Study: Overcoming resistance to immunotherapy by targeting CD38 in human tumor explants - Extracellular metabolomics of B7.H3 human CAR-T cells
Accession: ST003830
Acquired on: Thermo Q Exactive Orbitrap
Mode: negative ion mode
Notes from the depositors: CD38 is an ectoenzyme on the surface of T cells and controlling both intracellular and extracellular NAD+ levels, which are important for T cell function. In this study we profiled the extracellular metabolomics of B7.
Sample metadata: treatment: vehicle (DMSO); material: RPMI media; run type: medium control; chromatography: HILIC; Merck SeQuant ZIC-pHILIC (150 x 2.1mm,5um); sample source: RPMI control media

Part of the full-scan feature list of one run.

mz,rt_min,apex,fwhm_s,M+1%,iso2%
107.036,0.45,6.2e6,5,3,24
106.041,0.45,4.3e6,5,5,5
145.052,0.45,3.0e6,5,7,4
94.980,0.59,1.6e7,25,-,-
107.036,1.20,9.2e6,5,4,22
106.041,1.20,5.9e6,5,4,6
172.958,1.20,5.2e6,5,-,-
145.052,1.20,4.8e6,5,7,4
132.057,1.20,3.7e6,5,8,-
131.036,1.20,3.5e6,5,5,15
121.052,1.20,3.5e6,5,-,-
232.924,1.20,3.4e6,5,-,-
122.036,1.20,3.3e6,5,-,-
148.051,1.20,3.0e6,5,7,-
163.062,1.20,2.8e6,5,-,-
135.945,1.46,2.8e6,276,-,-
273.126,1.66,2.7e7,14,27,-
283.264,1.68,3.9e7,15,20,2
339.199,1.68,8.4e6,14,22,5
325.184,1.70,5.4e7,14,19,4
311.168,1.71,1.1e8,13,18,4
255.232,1.71,7.6e7,14,17,1
298.942,1.71,3.6e7,9,4,4
259.111,1.71,2.8e6,13,25,-
297.152,1.73,7.1e7,12,17,4
281.248,1.75,2.8e6,14,19,11
94.980,1.89,1.8e7,78,-,-
215.038,1.89,4.7e6,9,10,-
367.064,1.91,6.3e6,10,29,-
365.117,1.91,2.8e6,8,17,-
171.139,1.93,1.2e7,11,11,-
281.059,1.93,3.9e6,15,35,-
157.123,1.96,3.5e7,7,11,-
117.034,1.96,1.8e7,5,12,-
165.040,1.96,8.9e6,7,-,-
201.022,1.98,1.6e7,8,15,-
498.288,1.98,7.7e6,13,32,-
192.048,2.00,1.4e9,9,11,4
333.091,2.00,1.3e9,9,18,4
289.101,2.00,3.3e8,9,16,4
667.190,2.00,1.6e8,8,39,12
230.996,2.00,1.4e7,9,11,17
74.007,2.00,1.0e7,7,-,-
689.174,2.00,1.0e7,9,38,12
248.989,2.00,9.8e6,9,11,11
193.048,2.00,8.5e6,9,-,-
158.061,2.00,8.1e6,9,12,-
74.135,2.00,4.8e6,8,-,-
74.133,2.02,3.6e6,8,-,-
143.107,2.04,2.2e7,6,9,-
171.059,2.04,1.0e7,9,12,-
192.041,2.04,6.8e6,11,-,-
114.038,2.04,4.0e6,10,-,-
106.041,2.06,7.3e6,5,-,-
417.073,2.06,7.2e6,14,26,-
199.006,2.06,3.0e6,6,-,-
641.211,2.08,8.8e6,7,38,11
355.073,2.08,6.5e6,15,-,-
305.096,2.08,3.1e6,9,-,-
307.111,2.10,5.9e7,8,16,4
229.134,2.10,5.6e6,11,-,-
351.033,2.10,3.6e6,8,23,-
242.176,2.10,3.2e6,8,-,-
217.017,2.10,3.1e6,8,-,-
187.007,2.14,9.7e7,10,7,5
448.306,2.14,5.3e6,11,31,-
129.092,2.15,3.7e7,6,8,-
165.067,2.19,1.1e7,27,9,-
289.118,2.19,5.9e6,6,16,-
255.113,2.19,4.4e6,8,16,-
350.118,2.21,4.5e7,6,18,4
526.164,2.21,2.1e7,6,28,4
115.076,2.21,1.9e7,10,7,-
272.140,2.21,8.2e6,6,14,-
262.578,2.21,4.9e6,6,37,-
214.108,2.21,4.2e6,7,13,-
680.198,2.21,3.8e6,5,30,-
129.055,2.21,3.0e6,17,6,-
504.147,2.21,2.8e6,5,21,-
153.022,2.23,5.3e7,12,4,5
452.095,2.23,8.0e6,8,22,8
121.040,2.23,3.4e6,5,-,-
135.056,2.33,1.0e8,25,8,-
151.051,2.33,7.5e6,24,9,-
182.045,2.33,6.1e6,15,8,-
121.040,2.33,4.5e6,15,6,-
237.051,2.37,8.7e6,25,-,-
475.110,2.39,3.0e6,22,24,-
203.002,2.42,1.7e7,10,8,4
213.963,2.42,6.9e6,12,7,9
149.035,2.44,3.1e6,25,-,-
172.991,2.50,1.3e7,9,6,4
94.980,2.58,1.7e7,7,-,-
91.022,2.60,4.5e6,13,11,4
107.036,2.64,4.0e6,5,-,-
172.958,2.64,3.1e6,5,-,-
106.041,2.64,3.0e6,5,-,-
192.066,2.71,3.7e7,26,10,-
371.059,2.71,2.0e7,16,20,3
513.154,2.81,5.1e6,49,25,3
128.035,2.91,2.7e6,12,6,-
188.986,2.93,1.9e7,10,6,5
101.061,2.93,2.8e6,21,5,-
100.040,2.95,3.7e6,9,5,-
227.019,3.02,3.1e6,13,10,-
178.051,3.04,5.4e7,17,10,-
121.040,3.04,9.7e6,12,6,-
134.061,3.06,2.8e6,17,10,-
121.029,3.12,3.3e7,14,-,-
176.020,3.18,7.2e6,15,21,-
353.048,3.20,2.6e8,16,22,4
375.030,3.20,4.6e6,17,20,4
117.055,3.25,2.7e6,10,-,-
259.045,3.27,6.1e6,15,12,2
111.008,3.29,1.1e7,10,6,1
267.090,3.43,4.0e6,26,12,5
183.066,3.52,4.7e6,13,10,-
106.041,3.62,4.7e6,5,5,-
172.958,3.62,4.0e6,5,-,-
107.036,3.62,3.7e6,5,-,-
229.035,3.70,5.3e6,23,-,-
168.066,3.74,2.0e7,15,9,-
150.056,3.76,3.7e6,15,-,-
129.019,3.80,2.0e7,10,5,1
111.008,3.80,3.0e6,12,6,-
101.024,3.80,2.8e6,12,5,-
227.997,3.80,2.7e6,15,9,5
111.020,3.93,6.9e6,12,4,-
204.066,3.99,3.3e6,18,12,-
289.101,4.06,6.7e6,33,-,-
124.059,4.06,2.8e6,17,-,-
106.041,4.06,2.8e6,13,-,-
154.070,4.08,2.9e6,27,7,-
511.131,4.12,9.5e6,24,24,5
94.980,4.16,2.1e7,73,-,-
123.056,4.20,4.2e7,31,7,-
153.067,4.20,3.9e7,28,-,-
255.062,4.20,1.5e7,30,-,-
121.040,4.20,8.6e6,31,7,-
107.036,4.20,8.5e6,5,-,-
106.041,4.20,7.9e6,5,-,-
135.056,4.20,7.5e6,57,8,-
172.957,4.20,6.3e6,5,-,-
145.052,4.20,5.6e6,5,-,-
132.056,4.20,4.6e6,5,-,-
183.077,4.20,4.0e6,32,-,-
103.040,4.20,3.8e6,9,-,-
109.040,4.20,3.5e6,5,-,-
232.924,4.20,3.5e6,7,-,-
163.062,4.20,3.4e6,5,-,-
148.051,4.20,3.4e6,5,-,-
121.052,4.20,3.2e6,6,-,-
131.036,4.20,3.0e6,5,-,-
111.008,4.22,2.8e6,9,5,-
103.040,4.28,3.7e6,15,-,-
111.008,4.30,2.8e6,12,-,-
607.171,4.33,6.0e6,21,-,-
103.040,4.37,3.3e6,6,7,-
228.126,4.47,8.1e7,51,6,1
218.103,4.47,2.4e7,39,10,-
117.034,4.47,5.1e6,53,-,-
273.124,4.47,4.1e6,55,-,-
373.084,4.47,4.0e6,55,18,-
288.108,4.47,3.3e6,18,-,-
106.041,4.47,3.3e6,5,-,-
73.029,4.56,3.7e6,16,-,-
243.080,4.56,3.5e6,36,14,-
196.072,4.58,6.1e6,39,-,-
326.124,4.62,4.4e6,33,-,-
112.051,4.64,3.9e7,14,5,-
287.040,4.66,7.1e6,25,-,-
175.024,4.68,1.0e7,25,7,2
166.017,4.70,3.1e6,5,-,-
129.019,4.72,7.2e6,18,5,-
639.151,4.79,9.6e6,26,-,-
194.045,4.81,4.0e6,29,-,-
130.087,4.83,4.2e6,9,-,-
164.071,4.87,2.3e8,16,10,-
307.112,4.87,1.9e8,56,16,4
229.134,4.87,2.7e7,56,16,-
174.098,4.87,1.8e7,16,-,-
147.045,4.87,7.7e6,16,9,-
351.102,4.87,7.0e6,56,-,-
243.062,4.87,5.3e6,16,9,3
640.154,4.87,3.1e6,28,27,7
144.066,4.87,2.9e6,41,-,-
166.017,4.89,1.8e7,9,5,1
703.213,4.89,8.7e6,24,39,-
111.020,4.93,4.4e6,18,6,-
166.017,4.98,2.0e7,8,-,-
166.018,5.08,1.7e7,17,-,-
94.980,5.10,2.0e7,6,-,-
292.140,5.10,1.1e7,43,13,-
135.031,5.10,5.8e6,5,-,-
181.050,5.10,4.4e6,29,-,-
202.108,5.16,3.6e6,40,-,-
94.980,5.25,2.0e7,47,-,-
91.040,5.25,4.0e6,14,4,-
135.031,5.27,1.8e7,17,6,-
89.024,5.33,1.6e7,5,-,-
200.056,5.33,2.9e6,18,-,-
129.019,5.39,3.2e6,9,5,-
131.090,5.41,2.5e7,8,-,-
171.077,5.41,3.9e6,15,-,-
89.024,5.45,7.3e7,7,-,-
147.030,5.45,2.4e7,14,6,1
303.052,5.45,1.3e7,9,11,-
129.019,5.45,3.6e6,6,-,-
302.056,5.45,3.2e6,8,-,-
259.045,5.45,2.8e6,39,-,-
245.047,5.48,1.3e7,11,9,2
251.003,5.48,3.7e6,13,-,-
244.050,5.48,3.4e6,11,10,35
130.087,5.52,6.6e8,17,7,-
137.104,5.54,1.4e7,18,-,-
89.024,5.56,1.1e8,9,4,-
131.090,5.58,3.8e7,5,7,1
130.083,5.60,4.1e6,18,-,-
130.083,5.60,2.8e6,9,-,-
198.149,5.64,3.0e6,21,12,-
89.024,5.67,1.4e8,11,-,-
172.958,5.69,6.7e6,5,-,-
221.012,5.69,5.1e6,5,-,-
131.090,5.73,1.3e7,7,-,-
89.024,5.79,1.3e8,15,-,-
137.104,5.83,6.3e6,5,-,-
130.082,5.92,3.9e6,10,-,-
90.027,5.96,4.6e6,6,-,-
130.087,5.98,5.2e8,20,7,-
305.051,5.98,1.5e7,44,13,-
270.975,5.98,3.4e6,22,-,-
137.104,6.00,1.2e7,15,-,-
245.030,6.00,3.1e6,39,13,-
130.082,6.02,3.9e6,16,-,-
263.094,6.04,5.5e6,13,14,-
165.077,6.06,3.3e6,14,8,-
145.014,6.06,2.7e6,36,7,-
89.024,6.08,1.3e8,11,0,-
94.980,6.08,6.3e6,14,-,-
142.998,6.13,3.0e6,8,-,-
142.998,6.27,4.5e6,11,-,-
187.042,6.29,3.8e8,14,7,1
89.024,6.29,1.5e8,13,3,-
186.045,6.29,9.3e7,14,3,27
203.082,6.29,5.9e7,16,12,1
148.043,6.29,4.2e7,20,5,5
221.012,6.29,1.3e7,5,5,3
289.037,6.29,1.0e7,5,8,-
172.958,6.29,5.8e6,5,-,-
131.091,6.29,5.8e6,7,-,-
247.062,6.29,4.8e6,14,8,-
115.020,6.29,4.5e6,9,3,-
154.057,6.29,3.5e6,18,-,-
232.924,6.29,2.8e6,8,-,-
320.062,6.33,9.1e6,24,13,3
302.051,6.33,5.3e6,24,13,4
142.998,6.36,4.9e6,15,7,-
219.068,6.46,1.6e7,12,8,1
218.071,6.46,3.5e6,12,-,-
89.024,6.48,1.1e8,12,-,-
279.059,6.50,3.0e6,25,11,-
242.078,6.54,2.8e6,15,11,-
254.015,6.56,3.7e6,38,8,2
89.024,6.69,5.7e7,10,-,-
243.062,6.83,3.4e6,15,10,-
89.024,6.92,1.8e7,29,-,-
146.966,6.96,5.8e6,22,-,-
213.012,7.06,5.1e6,15,6,-
257.077,7.10,3.0e7,6,13,-
111.008,7.10,7.5e6,5,8,-
278.124,7.10,3.5e6,7,11,-
320.062,7.10,3.5e6,6,23,-
128.035,7.12,1.9e9,8,5,1
173.009,7.12,1.4e8,6,8,1
279.059,7.12,1.5e7,7,12,-
239.059,7.12,1.4e7,6,9,-
129.032,7.12,5.8e6,6,8,-
323.061,7.12,4.0e6,7,20,-
227.960,7.12,3.3e6,6,-,-
129.019,7.14,6.7e6,7,5,-
101.024,7.14,5.7e6,10,5,-
87.009,7.14,3.6e6,8,-,-
189.040,7.16,3.1e7,8,8,1
124.991,7.16,2.1e7,6,-,-
147.030,7.16,1.3e7,8,6,-
119.035,7.16,4.8e6,8,-,-
122.085,7.16,4.1e6,5,-,-
187.024,7.16,2.8e6,9,-,-
136.040,7.17,6.3e6,6,8,-
124.988,7.17,3.4e6,7,-,-
150.017,7.19,6.1e6,13,5,-
172.025,7.19,3.9e6,8,-,-
116.071,7.21,2.2e8,10,6,-
122.085,7.21,8.7e6,8,-,-
75.008,7.21,5.9e6,7,2,-
159.010,7.21,2.9e6,5,-,-
175.024,7.23,4.4e6,8,8,-
254.015,7.25,3.0e6,10,9,-
276.108,7.27,4.9e6,11,13,-
151.026,7.29,3.5e7,9,5,1
115.059,7.29,3.4e6,6,-,-
233.030,7.35,1.5e7,10,9,2
130.087,7.37,1.3e7,51,-,-
115.003,7.37,6.8e6,9,5,-
126.905,7.37,4.9e6,8,-,-
114.056,7.38,1.2e8,14,0,-
89.024,7.38,1.6e7,24,-,-
115.059,7.38,6.7e6,12,7,-
181.025,7.38,3.1e6,12,8,-
191.019,7.40,1.8e7,10,6,1
129.019,7.40,1.2e7,10,6,-
120.070,7.40,5.3e6,9,-,-
294.993,7.42,5.3e6,12,5,3
372.970,7.44,3.1e6,13,14,6
255.062,7.52,4.9e6,14,11,-
305.051,7.54,1.1e7,14,13,3
245.077,7.54,3.2e6,15,13,-
275.040,7.54,3.1e6,14,11,-
151.061,7.56,5.7e6,13,5,-
261.061,7.60,5.1e7,13,11,2
383.122,7.60,6.6e6,10,20,4
421.115,7.60,4.5e6,9,19,3
365.035,7.60,4.4e6,13,12,-
215.019,7.60,3.4e6,12,10,-
443.012,7.60,2.9e6,16,21,7
180.066,7.62,1.6e8,12,10,-
94.980,7.62,1.6e7,28,-,-
190.093,7.62,1.2e7,10,-,-
171.030,7.62,8.6e6,14,8,-
342.119,7.62,4.9e6,16,17,-
202.048,7.62,4.6e6,14,-,-
265.073,7.63,5.4e6,8,9,-
217.035,7.63,3.3e6,14,7,-
105.019,7.69,1.2e7,20,-,-
375.073,7.69,4.9e6,12,14,-
219.031,7.71,5.4e6,10,7,-
214.035,7.75,4.0e6,18,-,-
361.007,7.86,2.8e6,28,13,7
449.110,7.88,5.6e6,15,14,-
89.024,7.90,1.4e7,13,-,-
292.072,7.90,1.0e7,13,-,-
293.068,7.92,4.1e7,14,10,2
379.068,7.94,6.2e6,23,14,-
469.100,7.96,7.1e6,16,20,5
283.029,7.96,6.9e6,22,-,-
113.024,7.96,6.6e6,7,-,-
94.980,7.98,1.9e7,25,-,-
403.060,7.98,2.9e6,33,-,-
367.105,8.00,2.5e8,14,13,3
190.035,8.00,4.3e7,26,7,1
130.014,8.00,2.5e7,31,5,-
370.099,8.00,1.8e7,16,14,-
555.155,8.00,8.5e6,14,23,-
378.084,8.00,7.1e6,23,-,-
101.024,8.00,5.1e6,12,5,-
554.158,8.00,4.4e6,14,-,-
71.014,8.00,3.9e6,8,-,-
366.109,8.02,6.0e7,14,-,-
89.024,8.04,2.0e7,24,-,-
179.056,8.04,8.4e6,16,-,-
113.024,8.04,8.3e6,10,6,5
127.003,8.06,7.9e7,14,6,1
170.993,8.06,5.9e7,14,6,1
161.045,8.06,5.9e6,17,8,-
173.093,8.06,3.9e6,14,9,-
272.088,8.06,3.2e6,24,10,-
143.035,8.06,3.2e6,17,8,-
352.105,8.08,2.7e6,12,14,-
323.079,8.10,3.2e7,12,11,3
135.030,8.10,1.1e7,13,-,-
322.082,8.11,8.1e6,12,-,-
493.100,8.11,6.0e6,18,19,4
327.046,8.13,4.3e6,9,14,4
114.056,8.17,6.4e6,25,-,-
130.087,8.17,5.4e6,16,-,-
351.074,8.21,4.1e7,10,12,3
350.077,8.21,1.0e7,10,-,-
290.087,8.29,2.5e7,13,11,2
369.120,8.29,3.0e6,9,16,-
164.038,8.31,9.0e6,10,-,-
157.036,8.33,4.0e6,15,4,-
353.089,8.36,3.5e7,12,12,3
325.094,8.36,2.4e7,10,12,2
352.093,8.36,8.5e6,12,-,-
324.098,8.36,6.2e6,10,-,-
371.136,8.36,5.2e6,9,14,3
94.980,8.38,1.8e7,25,-,-
181.071,8.40,6.8e7,12,6,1
201.051,8.40,8.5e6,8,10,22
260.997,8.40,5.8e6,8,6,95
272.943,8.40,2.8e6,9,-,-
80.917,8.42,5.0e6,10,-,-
285.045,8.42,4.7e6,10,-,-
78.919,8.42,4.1e6,12,-,-
89.024,8.44,1.0e7,7,-,-
355.105,8.44,7.6e6,8,12,-
167.021,8.44,4.8e6,10,5,-
173.009,8.46,1.7e7,35,-,-
217.048,8.46,9.3e6,18,7,37
145.014,8.46,6.6e6,7,-,-
